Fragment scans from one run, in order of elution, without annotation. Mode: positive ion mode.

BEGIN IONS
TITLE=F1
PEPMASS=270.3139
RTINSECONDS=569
85.0983 6
102.0758 6
148.0910 4
152.0050 3
174.0933 4
183.0610 6
183.0957 5
207.0827 8
212.1055 7
227.0501 6
230.1378 8
233.0241 4
253.1276 4
270.3165 100
END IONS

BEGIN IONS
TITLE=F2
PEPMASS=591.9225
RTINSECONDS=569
111.1159 28
117.0926 27
125.0874 30
147.0782 31
151.1480 37
169.0295 27
175.0942 24
175.1438 24
184.1720 30
224.9943 41
227.1984 26
255.2317 32
283.2624 90
284.2684 26
309.3203 33
336.3293 30
348.2376 32
580.3187 28
588.4053 29
588.4897 37
588.5430 49
589.3585 100
589.4315 57
589.4866 32
589.5507 74
589.5970 42
590.3939 57
591.9209 78
END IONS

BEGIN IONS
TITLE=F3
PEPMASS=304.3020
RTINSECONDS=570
91.0519 68
118.9726 39
137.0463 46
145.0733 46
168.0392 39
190.9704 68
212.2352 100
213.2431 54
225.0805 56
248.0587 66
264.0910 59
302.3000 63
END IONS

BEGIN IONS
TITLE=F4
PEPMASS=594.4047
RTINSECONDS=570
107.0878 59
127.0330 52
132.1057 64
149.1020 68
166.0959 59
225.0634 48
227.2001 55
233.0228 50
248.8620 43
309.3334 48
310.3074 86
313.2706 64
327.3469 61
328.3370 80
339.1657 64
343.7731 45
353.2863 57
383.0189 64
437.1951 55
462.5113 64
478.7415 43
480.3403 57
503.3355 43
535.2436 43
583.5458 84
591.4303 57
591.9254 100
592.4784 59
END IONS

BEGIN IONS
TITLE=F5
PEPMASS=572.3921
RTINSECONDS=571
82.9464 6
147.0682 6
158.1261 6
162.9077 8
170.1522 6
226.1176 6
227.2007 11
232.0757 9
268.0270 7
280.9263 11
282.2811 7
284.2744 10
368.2036 6
382.7142 8
414.8648 11
421.2242 8
435.3854 10
458.4017 12
485.2595 7
530.9737 6
551.4033 9
555.2859 8
568.3676 6
569.3002 8
569.4658 11
569.9054 6
570.4297 24
572.3935 100
END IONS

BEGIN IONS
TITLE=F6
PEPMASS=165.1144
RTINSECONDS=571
83.0611 3
98.0713 2
107.0597 4
111.0545 3
123.0797 3
124.0564 3
124.0873 100
125.0808 7
148.0872 15
165.1117 49
END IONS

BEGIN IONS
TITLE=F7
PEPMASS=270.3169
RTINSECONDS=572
85.1007 5
101.0700 7
155.0638 4
156.0108 17
172.0840 4
190.8995 4
228.0436 6
230.1442 17
231.1302 4
270.3136 100
END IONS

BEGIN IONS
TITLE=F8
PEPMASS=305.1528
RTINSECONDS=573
169.0357 42
190.0236 100
190.0516 50
191.9830 38
198.0806 46
213.2493 63
222.1234 40
245.1189 40
257.1140 40
286.8096 31
303.1434 89
END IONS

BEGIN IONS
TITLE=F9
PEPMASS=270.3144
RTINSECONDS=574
85.0989 2
124.0857 2
137.0841 2
195.8651 3
202.0842 3
211.0417 3
254.1185 2
262.2443 2
268.2638 3
270.3156 100
END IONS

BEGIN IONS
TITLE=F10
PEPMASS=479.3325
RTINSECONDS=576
85.0994 90
89.0600 59
116.9955 51
146.9109 59
158.9573 49
167.0779 54
201.0887 54
216.1047 56
246.1072 85
256.2621 54
267.1771 62
294.3076 51
311.3491 51
314.0002 69
328.9537 100
329.6906 49
343.2259 74
420.2356 90
436.3687 54
436.9843 64
443.8524 44
476.2994 49
476.4031 44
476.4707 74
END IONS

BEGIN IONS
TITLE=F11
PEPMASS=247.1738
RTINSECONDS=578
80.9494 4
123.8715 6
124.0317 7
124.0865 100
125.0916 20
137.0571 7
148.0887 4
162.0475 5
165.1168 10
166.1124 5
189.1095 8
193.0710 6
206.1418 8
207.1203 12
207.1465 5
214.0849 5
230.1361 6
END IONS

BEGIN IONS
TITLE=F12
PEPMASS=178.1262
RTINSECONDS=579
91.0541 24
119.0503 60
120.0528 5
121.0889 7
135.0294 10
136.0884 16
151.0764 6
178.1222 100
END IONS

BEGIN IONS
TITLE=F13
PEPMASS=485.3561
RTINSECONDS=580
87.0429 7
119.0069 17
133.0245 11
148.0365 6
171.1041 5
178.1636 8
183.1710 9
315.1561 9
338.0704 6
409.3450 6
412.3087 7
427.4172 6
442.3827 5
483.1974 5
483.2556 11
485.3582 100
END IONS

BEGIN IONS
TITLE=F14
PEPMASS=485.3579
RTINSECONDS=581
104.9914 3
119.0069 6
140.9805 4
147.0096 4
207.0888 2
208.1280 3
224.1270 6
312.9530 3
350.8567 4
365.2536 4
382.2183 2
395.2161 3
411.3259 4
411.9898 4
426.3622 3
442.3169 2
447.2805 3
458.3986 4
482.2690 7
483.2157 3
483.2591 5
483.4081 5
485.3555 100
END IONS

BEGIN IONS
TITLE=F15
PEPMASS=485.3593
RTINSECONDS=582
104.9956 8
119.0082 10
148.0470 4
149.1325 4
158.9660 3
181.0580 4
208.1345 3
213.0137 4
236.0589 2
242.1265 3
283.2632 5
313.2951 3
317.0982 2
317.1660 3
405.3259 3
411.3273 4
412.3121 3
425.3456 4
427.3710 4
445.0043 3
482.2658 4
483.1601 5
483.2724 8
483.3073 3
483.3554 4
483.4025 4
483.6805 2
485.3580 100
END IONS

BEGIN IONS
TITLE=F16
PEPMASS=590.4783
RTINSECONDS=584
133.0900 8
140.9704 7
148.0514 9
154.0932 7
163.0392 5
190.9032 9
253.1031 8
254.9886 5
258.1043 7
293.8757 5
309.3255 5
312.9311 5
369.0120 5
416.7689 9
421.1973 6
516.1703 7
531.4747 5
532.5065 13
542.4230 6
543.0088 6
545.0145 7
565.9051 9
586.4399 8
587.4169 11
587.5536 60
588.3970 11
588.5476 38
590.4740 100
END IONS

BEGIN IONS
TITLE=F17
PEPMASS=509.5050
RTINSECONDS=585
109.0631 7
134.0199 7
170.0315 7
209.9119 9
229.1572 12
253.2587 7
254.2492 100
255.2520 19
271.2071 9
271.2763 17
281.2937 22
282.2795 52
283.2772 19
296.1016 11
299.3120 9
310.3087 10
339.1935 7
363.2099 10
373.0203 7
439.1136 7
445.0089 8
447.2797 11
451.2462 10
468.9702 16
506.3547 11
507.3474 14
507.4092 7
509.5076 85
END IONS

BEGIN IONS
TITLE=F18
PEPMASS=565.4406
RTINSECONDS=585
105.0025 7
165.0928 7
170.0287 7
187.1435 7
190.0169 7
226.9510 11
238.9503 9
254.2906 6
281.2932 7
283.2817 15
295.9802 11
299.2967 8
301.2986 6
302.3008 7
310.3118 22
326.2689 14
326.8805 10
326.9983 8
327.3321 6
330.3591 6
344.2734 7
402.0492 8
416.9955 10
422.8527 6
516.8889 7
563.3544 12
563.4264 8
565.4430 100
END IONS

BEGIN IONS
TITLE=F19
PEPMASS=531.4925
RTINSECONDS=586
130.0585 4
158.9657 13
166.0826 6
190.0160 8
191.0204 6
192.9042 5
201.0773 6
217.1045 5
226.9515 7
256.1357 3
318.7871 4
339.9745 7
387.1884 4
465.0269 5
480.0687 6
489.1699 3
508.9468 3
528.2115 4
528.4390 5
529.2583 5
529.3727 16
531.4847 100
END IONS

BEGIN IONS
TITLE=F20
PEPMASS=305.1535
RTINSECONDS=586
90.9779 7
91.0566 18
168.0086 5
170.0764 9
191.1115 5
201.0637 6
212.2343 12
225.1072 6
237.0665 5
247.1191 6
258.0272 5
260.1188 6
289.1399 5
303.1398 16
305.1561 100
END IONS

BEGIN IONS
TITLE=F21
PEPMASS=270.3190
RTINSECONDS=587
85.1016 3
148.0869 3
189.0202 4
195.0715 5
211.0466 7
212.0419 3
230.1401 8
231.1277 5
254.2589 6
270.3152 100
END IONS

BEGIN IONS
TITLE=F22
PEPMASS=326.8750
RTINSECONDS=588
90.9751 100
91.9764 7
147.0126 7
156.0996 6
158.9430 6
158.9659 7
188.1492 8
191.0111 5
195.1037 5
261.1536 5
267.0523 7
267.1342 7
270.1576 6
271.2473 6
285.9770 7
286.9969 10
289.1734 5
299.1935 6
END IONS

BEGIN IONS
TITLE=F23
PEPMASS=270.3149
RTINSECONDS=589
82.9458 8
85.1017 11
132.9855 19
175.0882 5
183.2082 9
187.0220 9
203.1305 6
208.1009 9
211.0436 5
214.1919 7
228.0760 8
230.1492 11
231.1315 11
233.0382 7
235.0313 7
270.3167 100
END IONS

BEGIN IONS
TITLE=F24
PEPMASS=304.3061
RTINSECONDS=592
80.0493 4
91.0532 4
144.9746 4
169.0409 4
170.0332 9
172.9740 3
190.0179 14
212.2428 6
235.0351 3
239.2468 5
244.0669 4
258.0016 3
264.1665 2
266.2621 4
304.3022 100
END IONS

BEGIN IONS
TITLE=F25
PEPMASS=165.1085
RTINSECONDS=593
82.0648 3
84.0450 4
108.0543 2
118.1046 4
123.0922 5
124.0510 3
124.0871 100
124.1124 3
125.0670 3
125.0831 7
131.0633 2
147.0865 2
148.0856 17
149.0762 5
END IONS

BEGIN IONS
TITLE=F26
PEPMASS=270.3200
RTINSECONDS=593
85.1032 6
124.0945 3
133.0730 4
155.9699 6
213.1186 7
225.1385 3
227.0715 3
227.2613 5
228.1365 3
231.1244 4
255.0877 7
270.3161 100
END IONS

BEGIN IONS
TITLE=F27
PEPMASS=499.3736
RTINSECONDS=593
90.9760 10
122.0937 5
133.0241 17
175.1512 5
203.1283 5
216.2071 5
240.0316 9
244.1019 5
253.1290 6
263.0282 7
267.0005 5
340.2267 6
345.1741 6
363.1304 5
381.8907 8
391.2284 7
406.9548 6
431.2625 6
455.9863 8
457.2835 11
458.9422 6
459.0060 5
493.8243 6
496.4262 10
496.8359 5
497.3229 8
497.4773 6
499.3725 100
END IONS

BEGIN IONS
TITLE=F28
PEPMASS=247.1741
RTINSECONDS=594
80.9466 8
83.0614 6
90.9765 3
124.0869 100
125.0867 11
147.0914 3
148.0791 9
149.0932 4
157.1066 3
165.1199 4
166.1156 3
178.1114 3
185.0920 2
189.1081 4
208.1038 3
END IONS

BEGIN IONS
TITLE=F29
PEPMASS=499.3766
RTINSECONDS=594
90.9792 6
106.0870 2
113.1298 2
118.9356 2
133.0225 22
138.9810 3
158.9415 3
162.9973 3
175.1489 4
190.0251 3
210.1455 2
226.9544 7
328.9910 3
341.1866 2
359.8668 2
362.8169 3
380.9897 3
411.3214 4
443.0574 2
457.3035 3
457.3347 2
458.3588 3
496.4099 7
496.5687 5
497.1074 3
497.2391 7
497.3395 3
499.3726 100
END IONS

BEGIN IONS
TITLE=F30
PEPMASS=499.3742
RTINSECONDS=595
97.0637 6
116.0694 5
119.0055 4
133.0249 41
137.1268 5
163.0294 5
177.1447 6
215.0728 6
222.1511 5
226.9510 5
262.9279 6
284.0944 3
284.8114 6
289.2056 3
329.9755 3
331.1115 7
335.2171 3
362.9121 6
417.7635 4
429.1620 6
450.9910 4
457.3494 8
482.9956 4
483.3594 3
496.5730 8
497.2537 8
497.4218 4
499.3741 100
END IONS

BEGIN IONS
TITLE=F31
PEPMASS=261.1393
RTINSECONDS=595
83.0513 44
90.9783 100
107.1179 21
158.0859 23
158.9631 29
201.1093 23
203.1480 24
215.1334 22
220.0973 29
243.1463 42
END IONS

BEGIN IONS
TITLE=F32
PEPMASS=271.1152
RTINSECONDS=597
133.9815 24
137.0726 28
148.0886 56
151.9747 34
156.0130 22
161.0807 28
172.0850 30
192.1834 24
201.1330 55
204.9850 50
226.1112 28
230.1360 70
231.1264 100
232.1300 40
235.1986 30
252.1988 38
269.2682 19
END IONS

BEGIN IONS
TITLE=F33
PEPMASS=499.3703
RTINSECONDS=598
87.0417 7
90.9707 8
102.0405 7
104.9910 16
121.0121 8
133.0235 10
147.0205 8
148.0871 9
162.9962 7
170.0372 10
176.0715 10
226.9491 19
251.0108 7
294.9343 12
298.9786 10
306.0049 7
339.1314 6
409.1426 13
439.3515 6
443.7960 10
457.3389 22
458.3456 6
495.5673 10
496.3164 10
496.4081 6
496.8306 12
497.4382 8
499.3699 100
END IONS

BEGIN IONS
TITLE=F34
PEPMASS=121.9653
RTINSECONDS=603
121.0814 21
121.9665 92
122.0766 47
122.0977 100
END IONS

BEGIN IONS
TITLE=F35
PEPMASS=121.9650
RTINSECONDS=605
82.0630 25
121.9650 100
END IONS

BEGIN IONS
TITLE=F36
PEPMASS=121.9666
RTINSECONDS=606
121.9660 100
122.0695 33
122.0962 38
END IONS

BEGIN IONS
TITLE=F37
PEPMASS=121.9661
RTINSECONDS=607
83.0633 9
107.0776 16
121.9661 100
END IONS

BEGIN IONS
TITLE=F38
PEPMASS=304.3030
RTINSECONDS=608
80.0514 5
87.9768 5
90.9751 5
91.0539 21
134.0151 5
148.0053 7
151.0094 12
158.9775 12
163.1211 5
168.0382 16
169.0309 5
177.1017 4
190.0208 24
212.2368 23
213.2453 7
229.1644 5
242.8556 6
258.0006 13
284.8233 7
302.3058 11
304.2994 100
END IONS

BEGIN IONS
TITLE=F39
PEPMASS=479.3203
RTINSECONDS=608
85.0946 6
98.9820 8
106.9519 5
116.9929 6
124.9378 7
142.9472 4
158.9644 7
165.9186 5
213.9364 4
231.0063 4
241.1178 3
256.2649 3
267.1709 4
293.1933 3
297.1826 3
311.1383 5
314.1427 5
316.8313 4
341.2076 4
344.9890 4
345.0611 4
354.2274 3
354.8940 3
358.9167 4
408.9301 5
442.0247 4
477.3972 4
479.3242 100
END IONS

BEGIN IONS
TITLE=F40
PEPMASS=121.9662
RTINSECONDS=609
106.0639 11
121.9660 100
END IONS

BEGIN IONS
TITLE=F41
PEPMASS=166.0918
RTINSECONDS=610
84.0401 4
93.0713 4
107.0673 2
108.0054 5
123.0916 4
123.8713 5
124.0874 100
125.0699 15
125.0888 4
148.0678 4
149.0716 4
END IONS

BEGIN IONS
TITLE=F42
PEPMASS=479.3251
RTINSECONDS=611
82.9432 4
87.9775 5
107.9651 5
140.9750 5
147.0147 4
148.1146 4
152.9627 4
175.0347 4
175.1105 5
195.9715 5
204.9783 4
205.0278 4
218.9105 3
221.0257 3
226.9523 3
228.2354 4
237.7509 4
271.0585 6
311.1370 3
312.1354 3
329.1664 3
381.3279 3
409.0208 5
410.9307 4
420.2865 3
476.4164 3
476.4439 4
479.3260 100
END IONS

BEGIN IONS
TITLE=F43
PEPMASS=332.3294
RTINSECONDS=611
164.0946 6
166.1048 10
203.1064 7
207.1375 11
209.1281 5
231.1306 7
255.1616 5
307.0616 7
330.1534 13
332.3263 100
END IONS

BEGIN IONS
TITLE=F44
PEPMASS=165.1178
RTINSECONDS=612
80.9469 3
83.0610 10
108.0436 3
122.0695 5
123.0437 3
123.0849 6
124.0862 100
125.0744 5
139.1312 5
147.1162 4
148.0874 7
150.0943 2
END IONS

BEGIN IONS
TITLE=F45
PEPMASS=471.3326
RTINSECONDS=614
132.9897 9
147.0084 9
147.1165 6
148.0129 8
164.1031 9
199.0217 7
258.0105 10
259.1330 6
299.1631 7
305.0141 8
337.1214 7
337.9869 7
349.1932 7
400.9962 11
401.2743 8
468.3929 10
468.4263 8
468.5380 6
469.3263 9
471.3312 100
END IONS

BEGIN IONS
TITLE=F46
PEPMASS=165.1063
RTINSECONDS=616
83.0613 28
96.0359 8
123.0882 5
124.0867 100
125.0714 14
147.0824 6
149.0890 6
150.0961 5
END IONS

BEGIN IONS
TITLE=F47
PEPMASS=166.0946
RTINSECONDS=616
83.0599 3
84.0444 7
85.0364 2
122.0737 3
123.0780 2
124.0861 100
125.0856 18
148.0860 6
166.0977 92
END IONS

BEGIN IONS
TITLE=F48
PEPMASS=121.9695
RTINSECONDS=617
103.9591 100
END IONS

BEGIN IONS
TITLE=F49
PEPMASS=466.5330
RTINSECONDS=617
81.0322 6
90.9739 7
163.0061 10
163.1530 6
179.9655 8
182.8916 8
196.1277 7
204.1491 10
226.9652 6
228.9537 11
230.9836 7
232.9029 12
239.1366 9
273.1032 9
297.0366 10
298.9763 10
318.9125 10
329.1052 8
347.2001 7
363.2506 7
396.9942 6
401.1237 9
407.2046 11
409.3932 8
421.2211 8
453.1112 16
464.7156 6
466.5355 100
END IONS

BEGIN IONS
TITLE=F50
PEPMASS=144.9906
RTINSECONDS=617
121.9655 100
122.9700 2
123.9633 5
131.9617 30
END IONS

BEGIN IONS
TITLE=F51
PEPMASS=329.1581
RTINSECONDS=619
87.9780 4
90.9764 100
91.9819 4
124.0865 4
133.0833 3
135.0040 3
158.9654 36
162.0073 3
175.0364 3
189.0128 3
190.0248 5
190.9037 7
191.0113 4
201.7991 4
207.1238 24
211.0378 3
233.0253 4
259.1229 9
260.9934 3
261.0681 4
271.1135 3
310.2152 4
327.1402 7
327.1821 10
327.2124 20
327.2504 4
327.2664 6
329.1575 82
END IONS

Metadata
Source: Homo sapiens
MS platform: maXis impact HD
Extract: 90% ethanol-water
Method: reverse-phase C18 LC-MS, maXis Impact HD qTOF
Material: stool (fecal swab)
Data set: American Gut Phase 1 - Metabolomics
Keywords: human, stool, fecal, metabolome
